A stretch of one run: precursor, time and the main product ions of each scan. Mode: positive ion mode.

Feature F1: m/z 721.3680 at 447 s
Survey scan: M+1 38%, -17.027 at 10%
93.065  130
96.977  65
126.863  65
147.110  65
191.089  65
200.942  65
227.103  65
233.215  65
244.755  65
248.082  65
314.977  65
321.158  65
325.225  65
336.253  65
339.291  65
340.877  65
351.777  65
721.374  999

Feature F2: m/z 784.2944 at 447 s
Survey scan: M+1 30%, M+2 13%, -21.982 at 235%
66.044  32
96.997  32
123.904  32
125.149  32
127.922  32
134.831  32
137.169  32
142.031  32
200.926  32
205.079  32
213.151  32
246.026  32
284.057  32
493.187  217
564.089  64
721.355  64
781.809  64
784.291  999

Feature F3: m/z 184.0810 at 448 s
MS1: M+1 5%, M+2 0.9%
45.035  77
60.082  115
71.075  319
86.099  999
98.987  510
104.109  99
125.005  960
166.074  42
184.081  51

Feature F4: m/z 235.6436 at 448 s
42.032  42
56.048  42
60.082  42
70.068  273
71.077  71
72.084  380
80.974  56
82.067  42
84.083  999
85.086  56
86.098  555
98.063  56
98.985  180
104.108  56
125.003  372
129.105  258

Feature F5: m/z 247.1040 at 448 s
136.066  999
148.065  104

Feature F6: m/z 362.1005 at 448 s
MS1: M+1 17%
136.067  119
150.083  999

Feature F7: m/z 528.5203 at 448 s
45.025  333
59.998  333
70.068  333
90.870  333
127.161  333
138.056  333
147.080  666
150.083  999
187.114  333
204.094  666
251.906  333
290.994  333
372.999  285
431.950  333
462.124  333
494.827  333
510.252  333
523.196  333

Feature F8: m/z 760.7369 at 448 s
139.009  500
162.875  500
187.932  500
189.117  500
202.091  500
208.233  500
228.057  500
274.778  500
315.172  999
318.193  500
329.357  500
353.720  500
385.443  500
389.781  500
400.174  500
406.448  500
440.984  500
450.049  999

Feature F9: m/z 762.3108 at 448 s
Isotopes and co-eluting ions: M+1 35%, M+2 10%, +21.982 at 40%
106.053  101
126.065  135
186.089  67
204.094  395
273.133  67
274.103  135
291.128  67
292.114  135
309.143  999
366.150  101
453.188  67
471.189  135
657.245  67

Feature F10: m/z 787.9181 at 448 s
164.792  500
181.036  500
191.774  500
197.771  500
204.098  500
207.838  500
222.975  500
237.803  500
264.916  500
266.324  500
292.107  500
303.873  500
309.145  999
414.091  500
417.056  500
429.847  500
489.938  999
521.218  999

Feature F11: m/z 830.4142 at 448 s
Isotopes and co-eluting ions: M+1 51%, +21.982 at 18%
164.949  58
242.798  117
310.892  58
321.765  58
323.282  58
326.286  58
328.699  117
332.937  58
334.984  58
342.103  58
356.167  58
358.140  58
374.311  58
496.417  117
584.288  117
602.300  233
683.351  233
830.421  999

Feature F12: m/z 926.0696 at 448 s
177.088  250
189.786  250
191.161  250
195.124  250
197.224  250
225.969  250
226.119  250
226.870  250
261.153  250
268.844  250
426.671  250
458.232  250
581.804  500
666.215  500
726.135  500
811.443  500
830.433  999
881.440  500

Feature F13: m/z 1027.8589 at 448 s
212.112  333
213.821  333
240.934  333
259.113  333
263.725  333
302.023  333
306.136  333
354.183  999
389.182  333
394.200  333
432.231  666
476.260  666
488.262  333
664.138  666
665.145  666
676.330  666
888.476  666
1010.181  666

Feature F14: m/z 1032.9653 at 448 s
226.128  500
261.887  500
266.843  500
307.889  500
336.295  500
359.378  500
374.806  500
383.836  500
394.236  500
400.207  500
415.087  500
432.248  999
486.271  999
711.332  999
791.435  999
851.946  999
906.525  999
1027.915  999

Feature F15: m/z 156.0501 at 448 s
56.052  107
58.067  155
68.053  57
81.045  76
82.054  198
83.063  690
93.049  496
95.063  98
110.076  999

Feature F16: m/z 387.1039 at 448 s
49.004  73
56.050  146
58.069  73
58.957  73
66.019  73
68.052  146
69.048  73
81.047  73
82.055  219
83.062  813
93.050  292
95.063  146
110.076  999
112.053  73
119.012  73
164.084  366
224.019  219
235.013  146

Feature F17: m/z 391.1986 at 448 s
57.072  98
64.047  49
70.058  49
84.082  98
85.042  49
102.060  49
115.092  49
122.076  148
129.109  98
130.053  49
136.929  49
147.115  148
149.027  999
152.054  49
154.055  148
199.078  98
234.918  98
373.178  98

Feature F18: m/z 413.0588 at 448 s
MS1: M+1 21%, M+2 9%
46.065  56
69.036  167
71.070  56
84.088  111
86.095  56
95.858  56
97.031  999
108.032  56
123.059  808
129.105  56
130.056  111
136.062  56
137.061  56
142.031  56
149.024  56
150.029  56
163.033  56
244.180  111

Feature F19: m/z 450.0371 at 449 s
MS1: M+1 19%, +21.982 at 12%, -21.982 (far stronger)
76.010  86
84.026  86
87.044  86
97.028  344
126.074  86
129.100  86
136.062  344
155.070  86
158.050  86
198.979  258
200.940  999
216.999  344
238.130  172
250.096  430
296.965  430
314.982  172
352.068  172
370.070  172

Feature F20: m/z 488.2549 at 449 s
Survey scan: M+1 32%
70.066  500
130.053  250
136.067  250
140.899  250
169.112  250
182.926  250
183.984  250
199.088  250
200.944  500
209.197  250
216.991  250
222.985  250
227.111  250
245.098  250
247.795  250
258.145  250
347.036  999
373.224  500

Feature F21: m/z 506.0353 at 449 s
57.911  85
67.051  85
70.073  85
72.084  85
97.037  170
125.071  85
136.064  999
152.064  85
180.180  85
181.812  85
213.096  170
247.109  85
256.036  85
260.111  85
263.894  85
306.109  170
408.022  170
488.026  170

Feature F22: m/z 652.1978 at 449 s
73.879  250
122.101  500
136.067  500
169.138  250
177.047  250
177.991  250
180.057  250
184.971  250
185.172  250
189.096  250
196.109  250
197.138  250
219.895  250
355.080  500
413.656  500
590.111  999
591.163  749
652.207  500

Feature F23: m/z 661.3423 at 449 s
121.117  250
145.840  250
161.802  250
215.152  250
232.045  250
240.103  250
244.962  250
254.057  250
279.097  250
280.148  250
288.248  250
348.050  250
368.056  250
380.429  250
396.119  250
401.319  250
402.962  250
661.341  999

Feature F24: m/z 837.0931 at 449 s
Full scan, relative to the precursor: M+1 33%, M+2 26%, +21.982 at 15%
73.884  200
130.120  200
187.851  200
200.240  200
225.038  200
228.038  200
248.009  200
255.964  200
268.849  200
282.215  200
284.913  200
287.697  200
303.202  200
318.890  200
348.081  999
348.184  200
470.222  400
837.100  599

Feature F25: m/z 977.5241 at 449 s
166.137  167
171.129  167
171.927  167
172.880  167
241.973  167
248.729  167
276.960  167
300.043  167
300.767  167
311.207  167
315.683  167
331.094  167
333.163  167
516.250  999
588.733  334
629.316  334
680.576  334
837.332  334

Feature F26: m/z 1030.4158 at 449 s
196.014  500
198.028  500
201.862  500
237.276  500
262.310  500
276.811  500
277.749  500
279.795  500
293.179  500
352.899  500
357.837  500
432.198  500
433.889  500
447.028  500
476.236  999
575.485  999
931.075  999
1025.213  999

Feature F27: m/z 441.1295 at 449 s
45.997  200
76.028  200
91.059  200
112.050  200
122.072  400
130.056  200
136.056  200
147.080  200
150.081  400
179.059  400
225.102  400
233.070  400
256.090  599
273.122  400
291.130  599
343.065  400
361.093  999
423.177  400

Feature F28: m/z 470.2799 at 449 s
84.083  999
111.048  83
128.075  83
130.060  83
136.082  83
162.029  83
179.056  83
208.069  260
226.081  83
238.080  275
245.072  83
256.090  83
269.061  83
291.073  125
311.081  125
386.116  233
434.141  208
470.277  714

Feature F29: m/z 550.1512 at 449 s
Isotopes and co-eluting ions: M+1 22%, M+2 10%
130.052  62
131.046  47
136.043  47
170.035  47
177.036  999
211.078  81
231.051  268
235.028  62
243.052  252
245.066  146
265.033  47
271.031  84
275.025  151
306.082  85
318.072  159
421.107  645
475.117  294
550.151  141

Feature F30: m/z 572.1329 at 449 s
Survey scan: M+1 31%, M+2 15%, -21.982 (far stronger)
63.936  123
82.012  123
87.098  123
97.009  123
177.040  665
231.051  246
243.052  369
245.066  246
271.028  246
275.027  369
296.108  246
318.075  246
346.071  246
421.101  703
443.082  615
475.111  492
550.155  246
572.136  999

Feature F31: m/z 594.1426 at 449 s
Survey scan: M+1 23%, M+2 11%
86.098  124
131.049  124
136.039  124
177.040  999
211.080  124
231.049  440
235.039  124
243.050  370
245.066  186
271.028  124
274.152  124
275.023  186
287.047  124
306.087  186
318.067  186
421.101  930
475.111  505
550.142  186

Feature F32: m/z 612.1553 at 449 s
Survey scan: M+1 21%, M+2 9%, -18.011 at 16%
177.040  631
211.078  65
231.053  191
235.028  44
243.050  209
245.068  78
271.028  56
275.025  99
306.091  143
318.072  74
346.060  42
421.104  999
475.114  299
550.155  324

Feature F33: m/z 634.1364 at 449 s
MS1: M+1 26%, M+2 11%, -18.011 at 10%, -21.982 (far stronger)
177.038  126
243.052  62
330.092  48
421.104  299
443.085  233
475.114  126
550.145  95
572.129  999

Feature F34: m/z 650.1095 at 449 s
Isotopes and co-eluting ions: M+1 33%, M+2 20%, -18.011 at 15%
344.042  115
428.057  77
443.085  115
459.056  77
513.052  77
544.119  77
572.126  431
576.241  77
588.102  999

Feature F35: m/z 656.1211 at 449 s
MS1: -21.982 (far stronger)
63.011  187
128.954  187
158.174  187
162.096  187
163.047  187
165.088  187
211.092  187
233.057  187
237.121  187
243.131  187
252.141  187
255.048  375
273.129  187
465.074  375
588.116  562
594.116  999
638.118  375
656.125  562

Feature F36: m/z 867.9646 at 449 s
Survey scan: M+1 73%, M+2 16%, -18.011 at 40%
70.068  120
71.037  240
84.039  120
114.928  120
136.070  120
178.156  120
233.132  120
256.140  120
262.852  120
266.701  120
293.225  120
361.152  240
452.279  120
454.799  120
466.666  120
471.131  120
752.026  240
867.965  999

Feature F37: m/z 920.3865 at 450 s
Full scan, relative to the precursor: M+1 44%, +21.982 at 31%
190.208  41
204.092  164
214.084  41
236.236  41
236.909  41
248.133  536
248.984  41
256.270  41
266.132  41
308.113  82
366.172  82
451.216  999
595.271  82
613.287  123
673.245  256
776.428  82
902.350  82
920.393  353

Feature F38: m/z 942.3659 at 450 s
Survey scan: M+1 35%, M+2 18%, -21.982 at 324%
104.052  270
184.912  135
204.098  135
218.787  135
258.936  135
261.766  135
263.176  135
269.040  135
269.720  135
280.066  135
301.135  135
311.088  135
316.138  135
327.182  135
348.076  135
451.228  270
598.474  270
942.357  999

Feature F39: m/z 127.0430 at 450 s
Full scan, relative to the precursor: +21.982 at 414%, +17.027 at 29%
43.032  428
44.052  500
44.915  428
49.058  428
52.048  428
52.912  428
53.939  428
57.977  428
58.994  428
60.995  428
62.060  428
66.018  500
68.049  999
81.050  999
83.901  500
85.079  999
97.031  500
110.069  500

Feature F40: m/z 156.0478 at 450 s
56.049  133
58.065  208
68.049  56
81.045  127
82.055  219
83.062  707
93.047  439
95.062  102
110.073  999

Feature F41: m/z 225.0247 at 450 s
43.020  103
53.041  103
56.050  205
58.068  154
69.038  103
70.065  154
81.046  103
82.066  103
83.063  295
85.030  103
88.025  205
89.026  103
90.019  426
93.049  205
95.066  103
96.082  687
110.073  999
136.028  154

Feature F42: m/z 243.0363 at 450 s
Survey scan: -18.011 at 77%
43.018  999
57.035  500
58.069  500
69.035  999
70.062  500
74.023  500
80.053  500
81.036  999
83.051  500
84.083  500
85.077  500
86.073  500
88.041  500
91.932  500
96.088  999
97.028  500
98.990  999
109.030  999

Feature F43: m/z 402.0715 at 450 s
44.050  211
70.067  105
70.923  105
84.075  105
112.052  105
136.060  105
142.031  999
165.061  105
179.008  105
183.791  105
184.003  105
187.834  105
198.076  105
212.030  211
232.000  105
251.106  211
253.108  105
383.981  316

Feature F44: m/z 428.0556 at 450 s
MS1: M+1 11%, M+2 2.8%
136.065  999
348.081  108

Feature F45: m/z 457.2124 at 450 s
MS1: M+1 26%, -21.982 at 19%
66.976  44
97.028  88
104.058  88
112.050  44
121.067  44
123.022  44
129.104  44
130.856  44
136.064  999
158.075  44
199.094  44
227.105  44
230.766  44
232.086  44
261.041  88
348.078  132
360.156  176
457.215  132

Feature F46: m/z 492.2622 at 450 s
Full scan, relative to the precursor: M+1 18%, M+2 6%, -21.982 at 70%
72.087  49
73.077  49
86.073  49
102.934  49
109.077  49
110.076  49
111.057  49
126.060  49
133.064  49
136.062  98
167.082  49
184.079  98
272.151  196
289.167  98
372.223  196
409.997  98
475.217  147
492.257  999

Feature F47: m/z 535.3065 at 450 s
70.063  999
78.874  500
85.095  500
86.101  500
89.861  500
110.027  500
116.074  999
129.101  500
136.144  500
184.079  999
200.084  500
215.113  500
258.064  500
259.076  500
260.107  500
275.106  500
310.191  999
492.242  999

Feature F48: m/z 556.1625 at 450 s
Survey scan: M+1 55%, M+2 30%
47.951  250
70.067  250
112.975  250
135.910  250
179.027  250
184.079  250
186.781  250
212.878  250
231.059  500
251.084  250
271.848  250
283.053  250
298.062  250
306.069  250
308.096  250
318.792  250
427.103  999
556.163  500

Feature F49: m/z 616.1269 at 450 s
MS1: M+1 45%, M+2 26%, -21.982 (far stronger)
179.038  250
209.775  250
219.018  250
231.042  250
245.043  250
247.058  250
279.015  250
299.022  250
308.081  500
357.082  500
425.101  500
429.159  500
443.064  500
477.110  500
479.107  500
554.147  500
572.125  999
616.133  749

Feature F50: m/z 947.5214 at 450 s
134.019  500
164.877  500
202.949  500
226.781  500
308.076  500
314.937  500
334.354  500
343.034  500
360.300  500
384.072  500
412.388  500
436.477  500
439.792  500
450.037  500
486.280  999
517.659  500
545.634  500
578.330  500

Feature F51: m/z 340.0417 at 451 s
52.916  42
60.084  127
62.957  42
70.074  85
71.074  85
84.047  85
86.099  341
96.093  42
104.108  85
108.135  42
181.071  85
184.089  85
218.924  127
236.945  170
244.048  127
262.959  999
280.969  170
322.037  85

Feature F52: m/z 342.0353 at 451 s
54.031  70
56.038  70
70.065  141
72.960  70
86.098  211
97.030  999
104.111  211
113.043  70
114.095  70
121.109  70
129.119  70
184.967  211
185.084  141
238.922  141
244.050  954
262.954  211
264.948  282
324.032  141

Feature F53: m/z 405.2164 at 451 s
41.040  60
70.067  60
71.938  60
84.087  119
86.095  60
97.033  999
101.111  60
129.101  119
130.088  119
131.861  60
147.117  179
241.091  119
258.154  119
263.321  119
276.170  119
370.176  119
387.202  179
405.213  119

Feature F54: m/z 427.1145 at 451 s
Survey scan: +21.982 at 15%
86.100  134
97.031  134
122.033  269
130.056  336
136.065  336
137.066  134
145.067  134
177.036  999
179.055  134
195.038  134
198.099  134
199.074  201
209.014  134
231.057  336
235.024  269
244.043  583
298.067  607
368.045  269

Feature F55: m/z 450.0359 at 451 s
97.035  74
123.056  74
136.065  149
184.079  112
198.979  74
200.940  999
211.077  74
216.997  186
235.028  74
250.105  378
296.967  112
314.967  74

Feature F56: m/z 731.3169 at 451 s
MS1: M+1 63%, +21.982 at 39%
97.033  240
144.859  120
163.076  120
200.942  120
204.086  120
230.216  120
240.142  120
247.100  120
254.115  120
311.103  120
326.654  120
346.677  120
357.196  480
366.168  240
367.226  120
408.910  120
472.180  240
731.328  999

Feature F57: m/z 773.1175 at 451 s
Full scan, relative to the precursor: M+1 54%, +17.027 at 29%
136.062  150
184.075  75
191.074  75
232.092  150
248.089  226
288.873  150
342.243  150
348.071  150
410.042  150
508.035  226
582.251  150
604.042  505
620.046  150
622.056  444
638.029  150
674.992  150
731.377  150
773.122  999

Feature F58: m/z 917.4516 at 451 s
223.055  37
226.117  37
228.103  37
239.859  37
249.166  37
250.772  37
260.744  37
334.878  74
482.969  74
557.294  74
657.115  74
699.146  74
721.838  74
752.372  74
762.393  74
770.373  74
773.114  74
917.453  999

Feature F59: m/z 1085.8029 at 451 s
237.865  104
281.865  208
292.136  104
296.751  104
304.777  104
316.115  104
318.855  104
326.869  104
336.127  208
342.246  999
343.265  208
441.317  208
455.341  208
456.329  208
823.944  208
917.461  208
969.521  208
1078.795  208

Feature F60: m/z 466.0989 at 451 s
63.092  250
76.032  250
84.050  250
118.130  500
142.038  250
147.034  250
155.016  250
162.028  500
178.199  250
180.041  250
184.066  250
195.914  250
205.232  250
206.069  999
216.042  749
216.904  250
234.047  749
319.088  500

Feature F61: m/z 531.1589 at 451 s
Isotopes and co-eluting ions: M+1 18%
184.080  999

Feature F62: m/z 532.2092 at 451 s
97.027  45
106.054  206
115.042  45
136.070  60
143.023  97
184.080  999
185.082  356
250.110  45
268.119  96
452.067  45

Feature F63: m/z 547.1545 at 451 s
70.068  62
86.102  41
106.051  41
184.080  999
223.086  62
226.166  41
299.328  41
449.081  41
511.240  41
511.793  41

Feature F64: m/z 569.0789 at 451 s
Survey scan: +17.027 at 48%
70.066  124
136.066  757
146.984  62
177.040  186
178.049  62
179.155  62
184.087  124
206.065  248
262.083  124
300.701  124
348.095  124
363.999  124
421.118  124
422.085  186
428.051  999
546.367  124
551.144  124
566.600  124

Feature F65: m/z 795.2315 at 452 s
70.069  51
184.080  999
407.256  51
601.369  51
645.278  51
697.034  51
777.223  51
795.220  51

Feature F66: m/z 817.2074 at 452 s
70.063  400
184.080  999
186.910  200
189.821  200
206.059  799
208.199  200
212.147  200
214.748  200
224.790  200
232.907  200
266.774  200
274.864  200
285.743  200
328.167  400
513.154  400
755.206  999
799.184  599
817.210  799

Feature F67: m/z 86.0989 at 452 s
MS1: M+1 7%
42.040  333
43.019  285
44.014  285
46.031  285
52.003  285
56.052  999
58.067  285
58.995  285
61.043  285
64.070  285
69.053  333
70.067  285
71.077  666
72.897  285
74.098  285
74.873  285
75.024  285
75.897  285

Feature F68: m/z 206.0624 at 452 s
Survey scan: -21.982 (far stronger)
40.993  79
55.055  93
56.055  93
71.075  584
86.099  999
87.870  93
97.052  93
114.026  93
124.972  79
125.080  79
127.162  79
128.061  79
132.061  79
134.066  79
140.018  79
146.988  278
150.076  185
188.105  93

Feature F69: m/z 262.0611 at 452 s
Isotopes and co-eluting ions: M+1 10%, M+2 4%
71.074  52
86.099  361
158.955  58
184.973  999
202.984  64

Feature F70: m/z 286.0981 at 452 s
60.082  100
70.069  60
71.076  80
78.984  40
86.098  932
104.108  80
140.945  40
158.956  187
166.065  80
166.961  100
184.975  999
202.986  131
209.006  584
227.018  177
244.050  80
262.060  60
268.094  100
286.100  168

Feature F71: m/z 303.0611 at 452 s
41.026  333
43.019  666
44.933  333
48.027  333
53.073  333
86.099  666
94.040  666
97.034  999
98.986  666
103.041  666
105.907  333
109.027  333
110.035  333
111.054  333
127.039  666
165.065  666
166.961  666
209.014  666

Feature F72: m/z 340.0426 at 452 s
86.098  421
131.050  45
136.064  45
184.080  103
185.082  90
218.920  67
236.937  57
262.955  999
280.962  187
322.030  79
340.045  132

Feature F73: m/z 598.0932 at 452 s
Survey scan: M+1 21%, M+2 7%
97.031  999
227.073  44
274.983  110
292.992  85
307.044  83
405.027  656

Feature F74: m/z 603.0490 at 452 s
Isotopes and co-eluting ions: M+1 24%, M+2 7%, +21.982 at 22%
97.030  45
200.938  42
329.026  51
405.027  54
427.008  999

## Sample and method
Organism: Homo sapiens
Acquired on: ABI Sciex 6600 TripleTOF
Genotype: YEATS7 knockdown
Strain: MCF-7
Material: breast cancer cells
Sample: chromatography: Reversed phase; ACQUITY UPLC BEH Amide (100 x 2.1mm,1.7um); sample source: MCF-7 cell
Dataset: Untargeted metabolomic profile in control and YEATS4 knockdown MCF-7 cells
